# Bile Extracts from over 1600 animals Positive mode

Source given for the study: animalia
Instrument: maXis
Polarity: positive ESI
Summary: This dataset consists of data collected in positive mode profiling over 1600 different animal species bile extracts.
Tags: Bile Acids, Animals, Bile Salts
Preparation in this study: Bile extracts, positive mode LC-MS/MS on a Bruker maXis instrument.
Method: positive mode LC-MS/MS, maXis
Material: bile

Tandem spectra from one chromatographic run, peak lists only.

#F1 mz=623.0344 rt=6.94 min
BEGIN PEAKS
263.2379; I=7
287.9432; I=7
289.9391; I=6
307.2216; I=28
308.2255; I=12
309.2114; I=5
309.2403; I=11
311.9481; I=5
331.9559; I=8
335.2559; I=22
351.9555; I=11
353.9553; I=6
373.9624; I=8
393.9702; I=29
395.9690; I=7
413.9737; I=16
415.9715; I=13
455.9914; I=17
475.9975; I=25
476.9967; I=7
477.9856; I=42
539.9016; I=8
540.0079; I=100
540.9632; I=4
541.0100; I=11
558.0150; I=39
559.0186; I=5
623.0302; I=90
END PEAKS

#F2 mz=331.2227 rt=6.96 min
BEGIN PEAKS
97.0672; I=5
109.0942; I=6
110.1051; I=5
139.1092; I=6
148.9774; I=6
149.0209; I=100
149.9981; I=8
150.0255; I=6
161.0903; I=5
167.0321; I=13
202.1301; I=5
213.1185; I=6
314.1849; I=5
331.2189; I=81
END PEAKS

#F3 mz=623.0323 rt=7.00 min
BEGIN PEAKS
125.9911; I=6
147.0463; I=6
248.9783; I=5
274.9301; I=5
289.9460; I=8
290.9259; I=8
291.9360; I=5
331.9515; I=13
333.9368; I=5
349.9682; I=5
351.9540; I=7
352.9491; I=5
353.9544; I=8
373.9634; I=5
393.9683; I=21
395.9647; I=5
413.9665; I=10
415.9778; I=13
455.9846; I=22
457.9828; I=7
475.9918; I=19
477.9905; I=45
479.0008; I=5
539.9061; I=8
540.0030; I=90
541.0103; I=13
558.0157; I=30
623.0336; I=100
END PEAKS

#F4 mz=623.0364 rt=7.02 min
BEGIN PEAKS
204.9729; I=5
287.9451; I=5
289.9435; I=9
290.9271; I=5
291.9333; I=7
311.9495; I=5
329.9581; I=6
331.9475; I=13
351.9565; I=6
353.9527; I=6
373.9648; I=6
391.9708; I=6
393.9691; I=21
395.9639; I=5
411.9812; I=5
413.9698; I=13
415.9715; I=15
416.9583; I=6
455.9836; I=14
457.9754; I=6
475.9908; I=19
477.9877; I=40
478.9782; I=6
540.0046; I=100
541.0088; I=13
558.0139; I=38
559.0212; I=5
623.0316; I=91
END PEAKS

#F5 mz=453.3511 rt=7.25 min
BEGIN PEAKS
96.0842; I=5
106.0725; I=6
109.1040; I=8
121.0873; I=5
135.0043; I=4
136.1242; I=4
137.0880; I=7
142.0462; I=5
173.1291; I=6
175.1077; I=5
177.1293; I=5
187.1470; I=7
189.1480; I=5
191.1727; I=6
201.1642; I=6
205.1898; I=4
215.1793; I=5
256.2109; I=4
271.2043; I=8
307.2341; I=6
331.2238; I=5
333.2356; I=9
407.3216; I=5
423.1933; I=5
433.3015; I=6
451.2315; I=6
451.3065; I=5
453.3503; I=100
END PEAKS

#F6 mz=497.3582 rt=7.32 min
BEGIN PEAKS
133.1025; I=3
139.1118; I=3
175.1516; I=6
184.0760; I=5
190.1263; I=4
225.1423; I=3
310.1644; I=7
314.1886; I=3
319.2445; I=4
343.2561; I=4
361.1847; I=3
368.2801; I=3
494.2996; I=4
494.4075; I=3
495.3491; I=18
497.3602; I=100
END PEAKS

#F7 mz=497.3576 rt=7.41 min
BEGIN PEAKS
98.9833; I=4
119.0845; I=4
133.0972; I=5
134.1066; I=3
135.1110; I=4
137.1282; I=3
143.0795; I=3
145.0989; I=3
147.1162; I=4
155.1440; I=3
166.0533; I=3
177.1630; I=4
189.1561; I=6
201.1690; I=5
203.1716; I=4
211.1470; I=3
213.1645; I=4
217.1983; I=5
277.1599; I=4
335.2269; I=4
371.1932; I=3
459.3753; I=3
464.2715; I=4
479.3428; I=5
480.4553; I=5
495.2771; I=6
495.3464; I=21
497.3560; I=100
END PEAKS

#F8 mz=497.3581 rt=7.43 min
BEGIN PEAKS
95.0717; I=3
158.9645; I=3
174.1206; I=3
177.1564; I=4
177.1789; I=3
180.1094; I=2
195.1008; I=3
203.1803; I=5
205.0831; I=3
215.1722; I=2
221.1167; I=2
224.0304; I=3
226.9545; I=3
287.2046; I=2
320.2475; I=2
494.2785; I=2
494.3260; I=5
495.3564; I=11
497.3570; I=100
END PEAKS

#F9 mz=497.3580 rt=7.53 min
BEGIN PEAKS
99.0433; I=4
110.9648; I=5
137.0979; I=2
158.9632; I=2
161.0695; I=2
177.0739; I=2
184.0668; I=2
209.1144; I=2
211.0942; I=2
219.1359; I=2
221.1245; I=2
226.9500; I=2
227.1294; I=2
231.1267; I=2
241.1522; I=2
363.2528; I=2
371.2463; I=2
441.2338; I=2
494.3329; I=3
495.3454; I=12
497.3593; I=100
END PEAKS

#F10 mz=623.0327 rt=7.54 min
BEGIN PEAKS
287.9507; I=7
289.9434; I=8
290.9259; I=6
331.9492; I=9
349.9666; I=5
351.9630; I=13
352.9507; I=7
353.9561; I=7
393.9716; I=21
395.9665; I=7
413.9784; I=17
415.9227; I=6
415.9706; I=19
416.9665; I=5
455.9892; I=30
457.9810; I=7
475.9332; I=5
475.9858; I=21
477.9887; I=46
478.9831; I=7
499.3649; I=5
539.9301; I=12
540.0076; I=100
541.0106; I=12
558.0194; I=40
559.0186; I=9
621.4067; I=15
623.0345; I=89
END PEAKS

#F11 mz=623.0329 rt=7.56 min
BEGIN PEAKS
204.9712; I=8
248.9793; I=8
287.9483; I=10
289.9408; I=7
331.9525; I=11
349.9700; I=6
351.9586; I=15
353.9585; I=9
373.9601; I=8
391.9700; I=6
393.9677; I=27
395.9617; I=8
413.9326; I=5
413.9780; I=8
415.9755; I=19
455.9847; I=20
457.9767; I=9
475.9954; I=24
477.9888; I=40
478.9830; I=11
499.3716; I=6
540.0070; I=99
541.0006; I=14
558.0162; I=30
620.3790; I=6
621.3864; I=7
621.4139; I=7
623.0361; I=100
END PEAKS

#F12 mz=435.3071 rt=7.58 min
BEGIN PEAKS
95.0862; I=3
97.0781; I=2
106.0304; I=3
107.0782; I=3
109.1025; I=2
130.0456; I=2
135.1022; I=3
147.1210; I=2
157.0948; I=2
166.1256; I=2
177.0608; I=3
194.0173; I=3
194.1139; I=3
219.1555; I=3
229.1460; I=3
275.1945; I=3
293.2115; I=3
343.2546; I=2
401.3022; I=3
432.3950; I=6
433.3128; I=6
433.4065; I=2
435.3047; I=100
END PEAKS

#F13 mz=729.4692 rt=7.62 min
BEGIN PEAKS
121.1010; I=4
184.0675; I=6
189.0574; I=4
209.1902; I=4
250.0896; I=4
275.1972; I=4
276.1918; I=5
278.2268; I=4
351.2554; I=5
363.2466; I=3
365.2324; I=4
392.3004; I=4
435.2918; I=4
508.3539; I=4
617.3660; I=4
661.4456; I=17
662.4434; I=3
691.4607; I=12
691.4944; I=10
692.5032; I=3
693.4949; I=100
694.4973; I=42
695.4984; I=14
697.4639; I=7
726.4936; I=4
727.3989; I=5
727.4520; I=7
729.4628; I=23
END PEAKS

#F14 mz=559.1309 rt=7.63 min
BEGIN PEAKS
125.0962; I=2
127.0770; I=2
167.0162; I=2
177.0529; I=3
203.1859; I=2
223.0699; I=3
225.0520; I=2
233.1469; I=2
245.1572; I=2
289.1779; I=7
293.2065; I=4
299.0585; I=3
300.2567; I=2
339.2027; I=2
357.0569; I=3
436.3169; I=2
498.3521; I=2
501.3294; I=2
521.3536; I=2
540.4753; I=3
556.3588; I=2
556.4760; I=2
557.3630; I=4
557.5065; I=5
559.1324; I=100
END PEAKS

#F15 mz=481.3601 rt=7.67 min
BEGIN PEAKS
97.0998; I=1
153.0902; I=2
157.1136; I=1
171.1204; I=2
185.1311; I=1
194.1008; I=2
196.1272; I=1
243.2066; I=1
459.3267; I=1
478.2805; I=1
478.3889; I=1
479.2236; I=2
479.2702; I=3
479.3466; I=12
481.3629; I=100
END PEAKS

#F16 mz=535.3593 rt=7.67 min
BEGIN PEAKS
135.1173; I=3
147.9923; I=2
151.0961; I=2
203.0427; I=2
221.0367; I=3
223.0623; I=3
225.0177; I=2
225.0444; I=5
225.1051; I=7
256.2188; I=2
256.2651; I=6
262.9224; I=2
328.2190; I=2
333.2384; I=3
335.2479; I=5
354.9888; I=2
355.0669; I=3
399.2672; I=2
401.2829; I=2
427.2446; I=2
479.3282; I=2
484.2455; I=2
495.3379; I=3
497.3646; I=3
533.2798; I=2
533.3228; I=5
533.4241; I=3
535.3578; I=100
END PEAKS

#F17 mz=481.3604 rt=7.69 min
BEGIN PEAKS
104.1099; I=1
107.0892; I=1
109.0830; I=1
133.0663; I=1
148.1284; I=1
184.0713; I=2
189.1351; I=1
228.2311; I=2
295.1955; I=1
325.2434; I=1
411.3068; I=1
413.2848; I=2
434.3392; I=1
478.3174; I=3
478.4523; I=1
479.2675; I=2
479.3451; I=9
479.4529; I=1
481.3625; I=100
END PEAKS

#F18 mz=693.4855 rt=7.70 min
BEGIN PEAKS
184.0737; I=11
202.1192; I=1
226.9454; I=1
250.1783; I=1
331.2113; I=1
334.2455; I=1
335.2492; I=2
337.2278; I=1
343.1417; I=1
349.2684; I=2
350.3095; I=1
354.2345; I=1
361.2784; I=2
377.2458; I=1
378.2729; I=1
383.2179; I=2
391.0178; I=1
391.1134; I=1
409.3130; I=1
560.2487; I=2
608.5494; I=1
659.4633; I=1
660.4749; I=1
661.4649; I=10
690.5150; I=1
691.4698; I=8
693.4924; I=100
END PEAKS

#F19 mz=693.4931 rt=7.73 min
BEGIN PEAKS
104.1103; I=6
128.9558; I=6
133.0854; I=5
139.1083; I=8
167.0976; I=7
184.0671; I=17
200.9486; I=6
204.0903; I=6
224.9978; I=8
226.9507; I=8
295.1142; I=7
331.1964; I=6
332.2925; I=7
381.2841; I=8
382.3163; I=6
383.1908; I=9
395.2990; I=7
409.2802; I=8
415.2934; I=6
552.3529; I=6
560.2685; I=9
649.3779; I=16
650.3980; I=7
659.4595; I=11
661.4647; I=30
690.4856; I=9
691.4630; I=22
693.4901; I=100
END PEAKS

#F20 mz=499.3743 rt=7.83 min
BEGIN PEAKS
105.0715; I=2
158.9404; I=1
158.9673; I=2
162.0481; I=1
164.0735; I=1
169.1167; I=1
191.0988; I=3
193.1030; I=2
203.1733; I=2
208.1030; I=3
221.1745; I=1
226.9619; I=2
277.1628; I=1
294.1772; I=3
329.2024; I=1
431.2028; I=1
463.3190; I=2
484.4782; I=1
496.3521; I=3
497.3012; I=2
497.3645; I=14
499.3736; I=100
END PEAKS

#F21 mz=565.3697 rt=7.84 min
BEGIN PEAKS
109.0960; I=5
158.9657; I=7
158.9941; I=6
177.0533; I=17
178.9890; I=6
205.1664; I=5
219.1320; I=4
226.9363; I=4
256.2280; I=5
305.1555; I=4
309.2125; I=4
455.2639; I=4
499.3561; I=4
499.3864; I=4
523.3719; I=4
524.3492; I=4
562.2726; I=5
562.4949; I=4
563.3561; I=7
563.4044; I=13
565.3682; I=100
END PEAKS

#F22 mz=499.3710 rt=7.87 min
BEGIN PEAKS
129.9631; I=3
133.0990; I=5
158.9617; I=8
191.1067; I=4
191.1578; I=4
192.1859; I=3
193.1143; I=5
208.1111; I=5
225.1696; I=3
226.9421; I=3
227.1521; I=3
245.1846; I=4
311.2819; I=3
327.2675; I=3
333.7331; I=3
345.2340; I=3
381.1779; I=3
399.3249; I=5
441.2321; I=3
457.3317; I=3
463.3215; I=4
464.2824; I=4
496.3401; I=5
497.2841; I=6
497.3592; I=16
499.3743; I=100
END PEAKS

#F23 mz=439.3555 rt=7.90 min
BEGIN PEAKS
121.0968; I=8
123.1111; I=3
133.0992; I=5
136.1216; I=4
137.1327; I=9
141.0605; I=4
145.1046; I=5
147.1144; I=4
149.0989; I=7
149.1331; I=4
151.1058; I=4
155.0870; I=3
163.1477; I=4
175.1525; I=4
177.1234; I=3
189.1233; I=3
189.1634; I=11
190.1690; I=4
193.1610; I=3
203.1720; I=7
205.1874; I=4
215.1676; I=4
217.1429; I=3
267.1945; I=3
401.2852; I=4
437.1236; I=4
437.2305; I=16
437.3044; I=100
END PEAKS

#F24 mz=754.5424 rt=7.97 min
BEGIN PEAKS
137.0404; I=2
146.9955; I=2
184.0697; I=4
187.0916; I=2
201.1320; I=2
225.1728; I=2
323.1553; I=2
329.2456; I=2
334.2971; I=2
341.0977; I=2
351.1877; I=2
363.2923; I=3
368.3078; I=2
391.2859; I=3
392.3148; I=2
399.2438; I=5
411.2468; I=2
413.2476; I=3
431.2038; I=2
500.3055; I=3
501.3289; I=2
528.3236; I=3
574.4835; I=2
719.4725; I=5
721.5302; I=3
751.9304; I=2
752.5101; I=5
754.5433; I=100
END PEAKS

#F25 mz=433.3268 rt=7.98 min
BEGIN PEAKS
105.0712; I=7
109.1035; I=6
145.1019; I=5
185.1331; I=9
201.1639; I=6
379.3272; I=5
413.4237; I=5
430.4143; I=11
430.4385; I=14
431.2672; I=9
431.3462; I=9
431.4370; I=14
433.3284; I=100
END PEAKS

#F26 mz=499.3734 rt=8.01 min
BEGIN PEAKS
147.1063; I=1
151.0315; I=2
181.0829; I=1
191.1069; I=3
193.1206; I=5
226.9497; I=1
227.1452; I=2
248.1074; I=2
277.1701; I=3
293.1742; I=2
308.1884; I=2
319.1486; I=1
319.2069; I=2
429.3132; I=2
429.3447; I=2
430.3267; I=4
467.3809; I=2
496.3408; I=1
497.3658; I=16
499.3757; I=100
END PEAKS

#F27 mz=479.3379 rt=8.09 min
BEGIN PEAKS
95.0807; I=6
127.0397; I=3
132.0932; I=3
149.0851; I=3
189.1609; I=5
191.1797; I=3
211.0490; I=3
211.0899; I=53
212.0726; I=3
212.0953; I=7
225.1100; I=4
341.2034; I=3
386.2741; I=3
411.2469; I=3
413.2727; I=6
414.2541; I=3
437.3581; I=3
476.3193; I=3
477.3336; I=14
477.3619; I=13
479.3414; I=100
END PEAKS

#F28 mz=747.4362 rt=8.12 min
BEGIN PEAKS
184.0672; I=2
413.2601; I=5
675.4781; I=100
676.3319; I=2
676.4843; I=32
677.4437; I=4
677.4935; I=10
711.4619; I=12
712.4568; I=6
713.4558; I=6
745.4951; I=2
747.4361; I=8
END PEAKS

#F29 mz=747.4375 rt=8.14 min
BEGIN PEAKS
107.0851; I=3
158.9682; I=7
184.0331; I=4
184.0702; I=5
200.9537; I=5
226.9540; I=5
227.9513; I=4
275.2018; I=5
335.0998; I=4
358.3148; I=4
393.2790; I=3
405.2820; I=4
413.2317; I=5
413.2685; I=7
427.3362; I=4
622.3635; I=4
675.3635; I=7
675.4826; I=100
676.4085; I=9
676.4854; I=50
677.2039; I=4
677.4516; I=5
677.4938; I=12
711.4570; I=32
712.4544; I=10
713.4547; I=7
744.3579; I=4
745.4940; I=8
END PEAKS

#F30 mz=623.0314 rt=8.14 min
BEGIN PEAKS
125.9933; I=8
204.9736; I=6
287.9540; I=7
289.9400; I=12
311.9469; I=6
331.9469; I=8
333.9503; I=8
351.9556; I=14
352.0315; I=7
353.9608; I=6
373.9695; I=7
393.9700; I=29
395.9707; I=9
413.9764; I=17
415.9668; I=14
455.9843; I=33
457.9699; I=8
475.9428; I=8
475.9988; I=27
477.9893; I=52
539.9066; I=6
540.0083; I=97
541.0126; I=21
558.0142; I=38
620.4354; I=9
621.4280; I=21
621.4761; I=12
623.0305; I=100
END PEAKS
